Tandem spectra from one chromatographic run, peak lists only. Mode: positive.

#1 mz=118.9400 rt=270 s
#m/z	abundance
118.943	9
102.013	7
92.058	3
91.055	100
90.948	16
78.997	5
72.938	21
56.943	7

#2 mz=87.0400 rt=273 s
#m/z	abundance
70.066	100
59.050	26
56.965	22

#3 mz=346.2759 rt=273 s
#m/z	abundance
304.229	67
291.701	7
286.219	29
239.800	8
207.127	7
185.080	100
153.054	31
117.073	9
98.984	34
93.037	47
83.971	6
75.027	93

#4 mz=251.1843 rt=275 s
#m/z	abundance
194.941	6
177.055	4
162.100	3
149.023	100
144.873	3
135.957	3
120.057	18
101.060	4
98.985	12
59.050	32

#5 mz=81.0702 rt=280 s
#m/z	abundance
81.070	100
79.055	61
72.082	4
56.013	3
53.039	6

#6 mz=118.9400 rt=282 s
#m/z	abundance
118.943	3
102.014	4
91.055	100
90.948	12
72.938	21
56.943	9

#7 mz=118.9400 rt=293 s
#m/z	abundance
118.943	4
102.013	3
91.055	100
90.948	15
78.997	7
72.938	22
56.943	4

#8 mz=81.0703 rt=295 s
#m/z	abundance
81.070	100
79.055	91
53.039	6

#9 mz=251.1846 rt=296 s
#m/z	abundance
149.023	100
133.040	4
120.057	19
105.033	4
101.060	9
98.985	7
90.023	3
81.873	3
72.918	4
59.050	32
51.997	3

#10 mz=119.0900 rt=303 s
#m/z	abundance
92.058	3
91.055	100
90.948	7
72.938	12

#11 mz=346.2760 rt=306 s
#m/z	abundance
305.234	8
304.230	66
286.219	41
219.137	4
185.081	100
160.181	4
157.184	4
154.062	5
153.054	44
148.816	5
117.073	21
116.013	5
98.985	10
93.037	25
90.024	4
75.027	93

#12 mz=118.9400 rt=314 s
#m/z	abundance
118.942	3
91.055	100
90.948	8
72.938	9

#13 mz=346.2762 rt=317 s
#m/z	abundance
305.232	6
304.230	76
286.219	50
231.028	6
185.081	97
153.054	44
134.904	5
128.072	6
117.073	24
98.984	11
93.037	35
75.027	100
72.921	6
64.014	5

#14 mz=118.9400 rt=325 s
#m/z	abundance
118.943	3
102.013	6
100.112	3
91.055	100
90.948	14
72.938	18
56.943	3

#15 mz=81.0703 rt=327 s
#m/z	abundance
81.070	100
79.055	72
72.919	6
65.994	4
59.903	4

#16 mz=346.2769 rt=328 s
#m/z	abundance
304.230	59
286.220	32
270.822	6
185.081	36
117.073	7
98.984	11
94.959	5
93.037	15
75.027	100

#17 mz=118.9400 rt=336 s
#m/z	abundance
118.943	3
102.013	4
91.055	100
90.948	13
78.997	6
72.938	19
56.943	6

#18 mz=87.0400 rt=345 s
#m/z	abundance
70.066	100
60.081	25
59.050	63
56.965	34

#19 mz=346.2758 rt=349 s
#m/z	abundance
304.228	70
286.220	41
219.880	6
148.816	5
117.073	29
98.984	14
93.037	55
82.002	5
75.027	100

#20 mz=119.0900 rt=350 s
#m/z	abundance
102.013	6
97.008	3
92.058	3
91.055	100
90.948	9
78.997	7
72.938	11

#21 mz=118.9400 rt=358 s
#m/z	abundance
118.943	4
102.013	6
97.008	4
91.055	100
90.948	19
78.997	6
72.938	24
56.943	4

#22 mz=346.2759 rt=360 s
#m/z	abundance
304.229	63
286.220	30
241.086	5
185.082	6
183.158	5
117.073	12
98.985	12
93.037	38
75.027	100
69.100	4
57.080	4

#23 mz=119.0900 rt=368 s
#m/z	abundance
91.055	100
90.948	14
78.997	4
72.937	14

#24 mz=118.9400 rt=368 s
#m/z	abundance
118.943	8
91.055	100
90.948	18
72.938	25
56.943	7

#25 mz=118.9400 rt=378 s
#m/z	abundance
118.943	4
92.058	3
91.055	100
90.948	12
72.938	15

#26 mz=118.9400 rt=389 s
#m/z	abundance
113.938	4
110.111	3
102.013	4
91.055	100
90.948	8
72.938	21
72.919	4
57.070	4
56.943	3

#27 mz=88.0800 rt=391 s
#m/z	abundance
88.076	100
72.045	15
70.066	14
61.029	4

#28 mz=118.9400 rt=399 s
#m/z	abundance
102.013	4
100.112	3
91.055	100
90.948	10
78.997	7
77.023	4
72.938	12

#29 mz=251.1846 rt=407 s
#m/z	abundance
233.189	3
177.055	7
150.026	4
149.023	100
120.057	14
115.874	4
98.984	12
95.085	4
88.076	4
59.050	31

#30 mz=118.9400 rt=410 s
#m/z	abundance
92.058	3
91.055	100
90.948	12
77.023	4
72.938	14

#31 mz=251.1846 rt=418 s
#m/z	abundance
194.940	9
177.055	4
150.027	4
149.023	100
120.057	14
101.060	5
98.984	10
72.920	3
59.050	34

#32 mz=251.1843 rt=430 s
#m/z	abundance
233.191	4
194.941	7
177.055	4
149.023	100
120.057	15
101.060	4
98.984	10
59.050	54
57.034	3

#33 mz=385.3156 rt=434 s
#m/z	abundance
340.257	89
322.247	100
227.175	8
209.165	12
181.966	7
51.952	5

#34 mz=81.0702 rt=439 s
#m/z	abundance
81.070	100
79.055	73

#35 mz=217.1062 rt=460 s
#m/z	abundance
217.105	72
199.096	8
181.085	4
176.984	8
173.080	89
156.074	4
155.070	100
153.091	4
129.127	4
129.055	7
111.117	54
111.044	47
107.086	4
101.060	14
95.086	9
89.060	19
85.065	4
83.086	8
83.049	20
71.086	4
69.070	84
55.055	4

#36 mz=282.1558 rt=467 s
#m/z	abundance
228.130	5
188.115	9
187.111	28
164.919	3
161.096	13
159.081	4
151.028	15
150.026	11
149.023	10
147.080	35
145.065	5
134.068	5
133.065	58
121.065	4
108.053	11
107.049	100

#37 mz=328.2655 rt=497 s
#m/z	abundance
304.229	18
286.219	10
279.102	9
268.263	6
205.122	3
175.075	5
137.059	24
119.086	5
117.073	21
114.091	5
98.984	100
95.086	3
93.037	43
76.026	3
75.027	94

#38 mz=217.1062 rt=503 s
#m/z	abundance
217.105	70
199.096	6
199.076	5
173.080	100
156.073	4
155.070	91
148.809	4
135.117	4
129.069	4
129.054	6
128.951	4
111.117	40
111.044	46
101.060	15
95.086	6
89.060	16
83.086	5
83.049	21
81.070	4
69.070	77
67.055	5
55.055	4

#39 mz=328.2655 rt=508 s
#m/z	abundance
304.229	20
286.220	8
117.073	18
98.984	69
93.037	39
75.027	100

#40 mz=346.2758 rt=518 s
#m/z	abundance
329.173	51
305.232	10
304.229	64
301.178	4
287.221	6
286.219	42
283.169	4
242.229	5
230.211	5
201.091	9
117.073	24
93.037	30
76.026	3
75.027	100

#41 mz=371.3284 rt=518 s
#m/z	abundance
331.189	45
269.266	13
268.263	100
227.142	4
203.106	30
111.044	4

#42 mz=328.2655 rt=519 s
#m/z	abundance
304.229	17
286.218	12
283.169	4
201.091	6
117.073	15
98.984	34
93.037	34
75.027	100

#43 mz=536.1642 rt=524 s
#m/z	abundance
344.975	16
326.965	9
300.061	11
299.062	100
291.700	8
281.050	49
272.060	7
225.040	7
177.055	10
167.056	34
149.045	40
147.059	6
125.096	8
120.982	6
91.057	6
90.026	6
73.047	11
63.082	6

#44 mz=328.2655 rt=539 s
#m/z	abundance
304.229	16
286.219	11
283.167	3
117.073	19
98.984	38
93.037	34
75.027	100

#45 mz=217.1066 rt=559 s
#m/z	abundance
217.105	91
173.080	98
156.074	6
155.070	100
148.816	5
129.070	4
129.055	7
123.080	4
111.117	44
111.044	51
101.060	15
89.060	14
83.049	17
73.065	4
69.070	76
55.055	8

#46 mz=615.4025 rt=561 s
#m/z	abundance
316.196	11
315.194	100
269.190	8
253.195	9
227.144	5
188.115	8
187.111	73

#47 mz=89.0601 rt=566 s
#m/z	abundance
89.060	18
72.081	24
72.045	100
54.029	3

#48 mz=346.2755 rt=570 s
#m/z	abundance
305.232	7
304.229	52
287.222	7
286.219	46
242.229	4
230.211	5
117.073	23
93.037	24
76.026	3
75.027	100

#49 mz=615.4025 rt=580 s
#m/z	abundance
316.199	8
315.195	100
301.216	22
281.235	4
269.188	6
227.200	7
187.111	82
133.053	4
113.938	4

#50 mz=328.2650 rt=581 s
#m/z	abundance
311.163	7
304.229	14
286.219	12
284.171	3
283.168	24
267.174	5
265.158	11
117.073	18
98.984	6
93.037	30
76.026	3
75.027	100

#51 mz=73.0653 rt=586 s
#m/z	abundance
73.065	100
67.407	10
61.326	9
55.055	11
51.506	10

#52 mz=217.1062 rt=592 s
#m/z	abundance
217.105	100
173.080	78
155.070	81
129.070	4
129.055	4
111.117	18
111.044	42
101.060	6
95.086	4
89.060	4
83.050	15
69.070	36
67.055	3
55.055	4

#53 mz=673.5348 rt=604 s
#m/z	abundance
328.265	10
304.229	27
286.218	11
117.073	40
93.037	27
75.027	100

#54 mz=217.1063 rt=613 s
#m/z	abundance
217.105	100
173.081	72
155.070	67
121.101	4
113.941	3
111.117	18
111.044	33
89.060	5
83.050	7
72.921	3
71.086	4
69.070	30
65.064	3
63.930	3
55.055	4

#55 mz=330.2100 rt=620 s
#m/z	abundance
330.214	3
305.232	3
270.193	5
269.189	15
227.142	9
213.127	5
199.111	4
188.115	21
187.111	100
93.037	4
91.054	3
77.023	4
76.026	4
75.027	13

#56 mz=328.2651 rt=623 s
#m/z	abundance
304.229	17
286.219	11
269.189	6
227.142	3
187.111	40
117.073	19
98.984	5
93.037	29
76.026	3
75.027	100

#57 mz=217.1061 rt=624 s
#m/z	abundance
217.105	100
199.096	6
173.080	84
155.070	78
113.936	5
111.117	10
111.044	50
108.948	4
102.125	4
101.060	5
101.031	5
83.050	21
79.928	5
69.071	41

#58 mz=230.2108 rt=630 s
#m/z	abundance
230.211	100
206.940	29
95.086	24

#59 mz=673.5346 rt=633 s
#m/z	abundance
360.237	3
328.265	12
304.229	24
286.219	13
117.073	39
93.037	26
75.027	100

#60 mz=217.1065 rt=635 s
#m/z	abundance
217.105	100
179.111	5
173.081	60
155.070	74
111.117	22
111.044	30
108.101	4
101.060	7
83.050	8
81.071	4
73.065	3
69.070	39
50.954	3

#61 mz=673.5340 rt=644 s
#m/z	abundance
360.237	4
328.265	10
304.229	21
286.219	12
117.073	38
93.037	29
75.027	100

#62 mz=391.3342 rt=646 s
#m/z	abundance
304.230	16
286.219	6
149.023	100
117.073	14
114.091	4
93.037	5
75.027	32
71.086	4

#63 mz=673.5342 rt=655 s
#m/z	abundance
328.265	10
323.185	5
304.229	25
286.220	14
267.122	7
117.073	41
93.037	29
76.026	3
75.027	100

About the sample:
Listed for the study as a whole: Bacteria, Fungi
MS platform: Q Exactive Plus
Preparation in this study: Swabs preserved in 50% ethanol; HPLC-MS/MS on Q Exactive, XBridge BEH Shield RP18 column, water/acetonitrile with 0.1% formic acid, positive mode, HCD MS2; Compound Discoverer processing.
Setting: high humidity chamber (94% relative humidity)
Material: building material coupon swab
Project: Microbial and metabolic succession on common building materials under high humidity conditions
